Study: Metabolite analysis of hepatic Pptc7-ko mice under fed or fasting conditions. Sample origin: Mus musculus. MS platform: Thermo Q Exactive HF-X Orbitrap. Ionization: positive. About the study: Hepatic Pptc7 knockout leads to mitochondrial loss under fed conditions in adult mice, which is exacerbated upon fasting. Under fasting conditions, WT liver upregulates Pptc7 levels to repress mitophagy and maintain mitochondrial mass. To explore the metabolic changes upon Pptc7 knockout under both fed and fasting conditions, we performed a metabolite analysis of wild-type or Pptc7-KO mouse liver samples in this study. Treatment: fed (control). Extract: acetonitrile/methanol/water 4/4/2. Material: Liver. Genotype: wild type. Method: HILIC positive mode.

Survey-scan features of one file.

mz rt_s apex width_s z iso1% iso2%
388.3057 486 2.9e5 6 - - -
360.2747 486 2.7e5 3 - - -
606.3626 486 2.5e5 3 - - -
150.0914 486 2.4e5 7 - - -
229.1547 486 2.2e5 26 - - -
473.2646 487 1.9e6 15 1 28 -
274.2739 487 1.1e6 45 - - -
211.0123 487 8.7e5 3 - - -
562.3269 487 5.1e5 3 - - -
310.2000 487 3.0e5 2 - - -
560.3124 487 2.6e5 2 - - -
724.5172 487 2.4e5 5 - - -
235.0123 487 2.1e5 2 - - -
510.3557 488 2.8e6 3 1 26 -
558.2957 488 1.2e6 3 - - -
780.5513 488 1.2e6 28 1 55 -
532.3373 488 8.5e5 2 1 33 -
686.4389 488 6.9e5 22 - - -
828.5515 488 6.6e5 29 - - -
804.5514 488 5.7e5 28 - - -
624.3259 488 5.7e5 3 - - -
701.4094 488 4.9e5 18 1 39 -
618.3077 488 4.5e5 3 - - -
508.3415 488 3.8e5 2 - - -
627.2991 488 2.4e5 3 - - -
279.6473 488 2.2e5 2 - - -
412.3054 488 2.1e5 4 - - -
576.2811 488 8.9e5 4 1 24 30
120.9665 488 6.0e5 57 - - -
356.2431 488 4.7e5 3 - - -
398.2414 488 4.6e5 15 - - -
304.0080 488 4.6e5 12 - - -
540.3055 488 4.1e5 3 - - -
507.3245 488 4.0e5 3 2 52 -
433.0045 488 3.7e5 13 - - -
437.1927 488 3.4e5 17 1 43 -
453.1670 488 3.3e5 15 - - -
244.9541 488 3.2e5 6 - - -
726.4616 488 2.3e5 4 1 42 -
366.9754 488 2.2e5 43 - - -
600.3265 489 2.0e6 4 1 27 19
594.3079 489 1.6e6 3 1 34 -
603.2987 489 1.3e6 3 1 23 -
578.3303 489 1.1e6 3 1 35 15
202.9692 489 9.4e5 27 - - -
351.0013 489 7.8e5 55 - - -
135.0029 489 6.8e5 14 - - -
515.3137 489 6.3e5 3 - - -
616.2899 489 5.6e5 4 1 27 -
991.6713 489 5.3e5 3 - - -
554.3928 489 4.2e5 3 - - -
478.3296 489 3.9e5 3 - - -
350.1865 489 3.5e5 3 - - -
79.9903 489 3.4e5 24 - - -
207.1128 489 3.2e5 9 - - -
228.0219 489 2.9e5 12 - - -
682.3260 489 2.8e5 3 - - -
516.3058 490 1.4e6 3 1 33 -
342.3365 490 2.3e5 55 - - -
482.3242 490 1.4e6 2 1 24 -
125.1075 490 4.5e5 17 - - -
504.3060 490 3.9e5 2 - - -
829.5548 490 3.8e5 28 - - -
130.0976 490 3.5e5 5 - - -
510.3918 490 2.5e5 2 - - -
105.9960 491 3.1e5 61 - - -
490.2903 491 2.6e5 3 - - -
75.0559 491 2.5e5 4 - - -
468.3085 492 8.1e5 3 1 27 -
286.0363 492 4.2e5 6 - - -
292.0530 492 4.0e5 6 - - -
103.0547 492 4.0e5 9 - - -
226.0240 492 3.1e5 6 - - -
368.0392 492 2.7e5 6 - - -
482.3605 493 1.0e6 3 1 25 -
274.2011 493 7.6e5 4 1 16 -
504.3421 493 2.8e5 3 - - -
148.9934 495 7.1e5 61 - - -
187.9987 495 3.1e5 57 - - -
805.5549 495 2.8e5 34 - - -
284.9723 495 7.3e5 57 - - -
100.1125 496 2.9e5 7 - - -
156.9542 497 3.7e5 4 - - -
570.2827 497 2.7e5 8 1 29 -
209.0920 498 2.6e5 6 - - -
526.3141 499 4.2e5 5 1 31 -
117.1025 499 3.5e5 6 - - -
192.9444 499 2.2e5 35 - - -
170.1287 499 5.8e5 24 1 9 -
240.1090 499 5.8e5 8 - - -
512.3351 499 2.4e5 3 - - -
107.9672 501 1.0e6 63 - - -
101.0714 501 8.8e5 9 - - -
282.1675 501 5.9e5 4 - - -
262.0910 501 4.8e5 8 - - -
146.1176 501 3.7e5 11 - - -
85.0766 501 3.5e5 10 - - -
123.9410 501 2.9e5 59 - - -
115.0869 501 2.2e6 4 1 5 -
156.1132 501 8.7e5 18 - - -
305.1608 501 7.4e5 3 1 13 -
334.0547 501 5.4e5 11 1 16 -
416.0578 501 2.5e5 11 - - -
685.4356 502 1.4e6 23 - - -
293.0783 502 1.2e6 7 1 10 -
173.1285 502 1.2e6 7 1 10 -
217.0923 502 8.0e5 7 1 10 -
192.0396 502 7.5e5 7 - - -
277.1008 502 6.5e5 7 1 18 14
236.0743 502 3.6e5 6 - - -
258.0688 503 8.1e5 8 1 13 -
329.1421 503 4.3e5 5 - - -
364.1516 503 3.9e5 4 1 23 -
255.1189 503 3.8e5 5 1 15 -
133.0993 503 3.6e5 5 - - -
794.5479 503 3.5e5 4 1 47 -
405.1284 503 3.5e5 5 - - -
271.0963 503 3.5e5 5 - - -
318.0774 503 2.7e5 9 - - -
750.5218 503 1.6e6 5 1 54 15
736.5172 503 1.3e6 3 1 39 13
316.2117 503 1.0e6 5 1 15 -
502.2797 503 4.4e5 6 1 23 -
340.0718 503 4.3e5 8 - - -
245.2223 505 6.9e5 5 1 16 -
177.1021 505 2.0e6 3 - - -
174.1488 505 5.1e5 5 - - -
145.0972 505 2.4e5 5 - - -
112.0872 506 7.5e5 16 - - -
173.0709 506 6.3e5 3 - - -
190.0974 506 6.2e5 3 - - -
235.1076 506 3.5e5 3 - - -
162.1488 507 8.0e5 5 1 8 -
173.1397 507 4.1e5 3 - - -
529.9798 507 2.2e5 3 2 79 -
124.0871 507 7.8e5 29 1 7 -
148.0249 508 1.1e6 11 1 6 -
130.1227 508 9.9e5 11 1 10 -
659.4046 508 3.1e5 9 1 38 -
192.1018 510 2.6e5 5 - - -
179.0352 511 5.0e5 5 - - -
434.3125 511 4.7e5 15 1 30 -
166.1338 511 2.3e5 10 - - -
162.0087 511 2.3e5 19 - - -
265.1770 511 1.0e6 7 1 12 -
180.1495 511 2.2e5 32 - - -
159.0916 513 1.3e6 5 1 11 -
249.0609 513 6.0e5 5 1 12 -
158.0838 513 4.4e5 5 - - -
152.0567 513 3.5e5 6 - - -
98.0969 513 7.2e5 4 - - -
284.0988 513 6.3e5 5 - - -
613.2822 513 5.8e5 3 1 29 -
268.1517 513 3.4e5 5 - - -
306.0807 513 2.9e5 5 - - -
168.1495 514 1.9e6 5 1 9 -
723.5132 514 9.8e5 11 - - -
253.2385 514 3.8e5 9 1 18 -
317.2697 514 2.3e5 5 - - -
108.0812 515 5.0e5 4 - - -
102.0917 515 3.7e5 3 - - -
69.0706 515 2.2e5 7 - - -
139.0978 515 1.4e6 3 - - -
234.1964 515 9.6e5 4 1 14 -
293.0783 515 9.0e5 5 - - -
120.1021 515 6.6e5 3 - - -
100.0874 515 6.5e5 18 - - -
334.0547 515 5.7e5 5 1 10 -
277.1008 515 4.1e5 5 1 22 -
114.1029 515 3.4e5 3 - - -
177.0691 515 2.9e5 7 - - -
318.0773 515 2.9e5 5 - - -
600.0501 515 2.8e5 3 - - -
255.1188 515 2.7e5 5 - - -
236.0743 515 2.5e5 5 - - -
220.1809 516 4.0e5 10 1 13 -
140.1182 516 3.3e5 4 - - -
416.0578 516 2.4e5 5 - - -
599.5485 516 2.2e5 3 - - -
200.9967 517 6.4e5 37 - - -
199.9991 519 2.2e6 45 1 8 -
199.0012 519 1.5e6 39 - - -
183.0615 519 3.1e5 41 - - -
158.1177 519 8.8e5 7 - - -
189.9699 520 3.5e5 60 - - -
659.4053 521 5.5e5 4 1 39 -
271.9728 521 3.9e5 60 - - -
164.0741 522 5.5e5 5 - - -
281.9520 522 3.3e5 28 - - -
118.0978 523 2.9e5 4 - - -
130.0864 523 3.8e5 7 - - -
166.0547 525 3.9e5 54 - - -
206.0275 525 5.8e5 34 - - -
202.1186 525 5.2e5 6 - - -
249.0015 525 2.5e5 31 - - -
555.1980 525 2.2e5 4 - - -
486.9963 525 2.2e5 29 - - -
247.0039 526 1.6e6 33 - - -
263.9850 526 2.6e5 31 - - -
411.0101 526 2.2e5 29 - - -
154.0838 527 3.2e5 5 - - -
189.1346 527 2.7e5 4 - - -
329.0069 529 6.9e5 31 - - -
206.0775 530 1.6e6 53 - - -
166.0513 530 1.2e6 45 - - -
85.0290 531 3.1e5 5 - - -
195.0628 531 2.7e5 5 - - -
133.0319 532 1.7e6 6 1 4 4
194.0222 532 1.3e6 6 - - -
104.0533 532 5.8e5 5 - - -
336.1391 532 4.1e5 5 - - -
352.0123 532 3.1e5 5 - - -
102.0554 532 2.8e5 58 - - -
311.0347 532 2.7e5 5 - - -
270.1100 532 2.3e5 5 - - -
173.0811 532 2.1e5 5 - - -
270.0088 532 2.1e5 5 - - -
282.1196 532 1.4e6 4 1 11 -
102.0377 532 7.6e5 6 - - -
265.1771 532 5.0e5 15 1 12 -
114.0917 532 2.9e5 10 - - -
208.0750 532 2.7e5 38 - - -
829.5549 536 4.4e5 3 1 60 -
139.9148 536 4.0e5 3 - - -
796.5252 536 3.6e5 3 - - -
174.0138 536 2.8e5 7 - - -
223.0583 536 4.7e5 42 - - -
344.9845 537 1.8e6 31 1 10 -
338.9675 537 6.2e5 31 - - -
379.9941 537 6.1e5 31 1 15 -
364.0164 537 5.1e5 33 - - -
199.0390 537 4.3e5 39 - - -
278.9554 537 3.6e5 31 - - -
248.0050 537 2.4e5 32 - - -
508.9907 537 2.4e5 29 - - -
360.9584 537 2.2e5 31 - - -
223.0083 538 5.1e5 34 - - -
140.0707 538 3.0e5 6 - - -
103.0871 538 1.5e6 6 - - -
303.0710 538 3.3e5 6 - - -
128.9537 538 2.5e5 32 - - -
140.0682 539 5.2e5 6 - - -
796.5249 539 3.7e5 3 - - -
124.0871 540 5.3e5 16 - - -
167.0485 540 1.6e6 63 - - -
420.9705 540 8.0e5 29 - - -
304.0080 540 7.8e5 31 - - -
185.0213 540 6.1e5 61 - - -
426.9876 540 5.7e5 31 - - -
225.0720 540 2.7e5 44 - - -
140.0018 541 3.0e6 60 1 5 -
297.9910 541 7.8e5 36 - - -
339.0176 541 6.6e5 34 - - -
404.9931 541 4.4e5 31 - - -
282.0135 541 3.7e5 36 1 20 -
502.9738 541 3.3e5 28 - - -
322.9901 541 2.6e5 31 - - -
178.0862 541 2.4e5 8 - - -
150.1125 543 4.5e5 5 - - -
124.0243 543 4.3e5 60 - - -
182.0578 543 2.5e5 8 - - -
780.5514 543 2.5e6 2 1 51 -
828.5512 543 1.9e6 2 1 48 25
804.5512 543 1.5e6 2 1 41 -
143.1180 543 9.9e5 5 - - -
191.0403 543 8.3e5 3 - - -
796.5249 543 7.9e5 2 1 47 -
518.3221 543 6.5e5 2 - - -
844.5250 543 6.3e5 2 1 42 23
169.9858 543 6.3e5 14 - - -
126.0915 543 5.8e5 5 - - -
139.9147 543 5.4e5 7 - - -
185.9597 543 5.1e5 11 - - -
832.5834 543 5.0e5 2 1 40 -
862.5542 543 4.6e5 2 1 44 -
211.9963 543 4.4e5 10 - - -
820.5248 543 4.2e5 2 - - -
212.9917 543 3.9e5 4 - - -
910.5542 543 3.7e5 3 1 45 -
227.9702 543 3.4e5 10 - - -
778.5357 543 3.3e5 2 1 51 -
124.0759 543 3.2e5 8 - - -
207.0142 543 3.1e5 14 - - -
228.9656 543 3.0e5 4 - - -
809.5860 543 3.0e5 2 - - -
865.5287 543 2.9e5 11 - - -
886.5539 543 2.7e5 3 - - -
913.5287 543 2.6e5 2 - - -
534.2959 543 2.4e5 11 - - -
542.3216 543 2.3e5 3 - - -
856.5814 543 2.3e5 7 1 49 -
802.5350 543 2.3e5 2 - - -
166.0837 544 2.4e6 8 1 7 -
152.0706 544 9.5e5 7 1 10 -
118.1229 544 6.9e5 6 - - -
190.1550 544 4.5e5 5 - - -
154.1339 544 2.6e5 47 - - -
323.0399 544 6.4e5 39 - - -
155.1290 544 2.3e5 7 - - -
230.1247 545 7.6e5 3 - - -
139.0179 545 4.4e5 43 - - -
188.1757 546 9.2e5 29 - - -
241.0495 546 6.7e5 35 - - -
154.0838 546 5.1e5 6 - - -
178.1438 546 4.1e5 5 - - -
278.0546 546 2.6e5 14 - - -
101.0714 547 1.3e6 12 - - -
200.0230 547 8.7e5 50 - - -
225.2073 547 5.6e5 29 - - -
160.1808 547 3.6e5 18 - - -
439.4369 547 3.0e5 8 1 21 -
174.0525 547 2.6e5 5 - - -
244.1113 547 1.2e6 4 - - -
202.0685 547 1.2e6 5 - - -
100.0874 547 6.7e5 18 - - -
148.0968 547 4.4e5 6 - - -
211.0123 547 4.1e5 12 - - -
184.0454 547 2.8e5 48 - - -
245.1495 548 9.1e5 5 1 10 -
266.0933 548 5.8e5 4 - - -
437.1929 548 3.3e5 8 1 30 -
163.0977 548 2.9e5 4 - - -
144.0478 548 2.6e6 5 1 6 -
139.0979 548 6.8e5 6 - - -
686.1369 548 2.7e5 9 2 92 -
219.0265 548 2.5e5 5 - - -
244.0791 549 6.6e5 5 1 15 -
118.1227 549 4.3e5 2 - - -
117.7726 550 4.3e5 2 - - -
118.0048 550 9.3e5 5 - - -
139.9626 550 5.8e5 5 - - -
457.7601 550 3.0e5 5 - - -
138.0580 550 2.7e5 6 - - -
145.1083 551 2.8e5 4 - - -
541.5055 551 2.3e5 9 - - -
382.1904 551 1.4e6 4 1 13 -
217.1658 551 3.9e5 7 - - -
262.1872 551 3.7e5 2 - - -
211.9963 551 3.6e5 3 - - -
294.0375 551 2.3e5 4 - - -
182.0255 551 2.3e5 37 - - -
74.0971 552 2.7e6 12 1 6 -
105.1106 552 1.6e6 2 - - -
180.0866 552 1.2e6 30 - - -
218.1498 552 7.5e5 6 - - -
251.1962 552 5.8e5 5 - - -
298.0571 553 7.5e5 5 - - -
239.1500 553 4.3e5 5 - - -
124.0946 553 3.6e5 7 - - -
320.1313 553 2.8e5 8 - - -
213.1572 553 2.6e5 2 - - -
183.0245 553 2.4e5 52 - - -
98.9756 553 2.3e5 6 - - -
273.1210 553 2.4e6 4 1 13 -
216.0542 553 2.1e6 5 - - -
119.0835 553 2.1e6 6 - - -
118.4013 553 7.8e5 6 - - -
333.1330 553 7.8e5 4 - - -
117.7732 553 7.4e5 5 - - -
241.1032 553 7.1e5 4 - - -
200.0767 553 6.5e5 5 - - -
139.6635 553 5.5e5 5 - - -
140.4749 553 5.2e5 6 - - -
311.0645 553 4.0e5 4 - - -
225.0293 553 3.8e5 66 - - -
157.5727 553 3.6e5 3 - - -
317.1556 553 3.5e5 2 - - -
282.0796 553 3.2e5 5 - - -
195.5992 553 2.6e5 3 - - -
256.1403 553 2.4e5 2 - - -
258.1440 554 1.1e6 6 - - -
256.8779 554 5.5e5 4 - - -
162.0500 554 5.4e5 8 - - -
396.1173 554 4.3e5 4 - - -
114.0891 554 3.9e5 3 - - -
159.1127 554 3.7e5 5 - - -
141.0652 554 1.7e6 8 - - -
139.9602 554 1.7e6 5 - - -
140.1782 554 3.0e5 5 - - -
140.1551 554 2.7e5 8 - - -
358.0656 554 2.3e5 4 - - -
132.1384 556 2.3e5 11 - - -
208.0749 556 2.2e5 5 - - -
277.1158 557 1.2e6 4 - - -
280.0420 557 2.6e5 19 - - -
220.5573 557 4.1e5 12 - - -
184.0029 557 3.4e5 56 - - -
263.0611 558 1.6e6 19 - - -
103.8484 558 1.1e6 5 - - -
103.5678 558 3.5e5 8 - - -
171.5521 558 3.1e5 10 - - -
183.0615 558 2.5e5 18 - - -
265.0584 558 2.5e5 12 - - -
176.0108 560 2.6e6 5 - - -
104.3678 560 1.5e6 4 - - -
103.8477 560 1.5e6 4 - - -
116.0473 560 1.4e6 5 - - -
94.0657 560 5.3e5 7 - - -
151.0390 560 5.1e5 11 - - -
102.0344 560 2.8e5 11 - - -
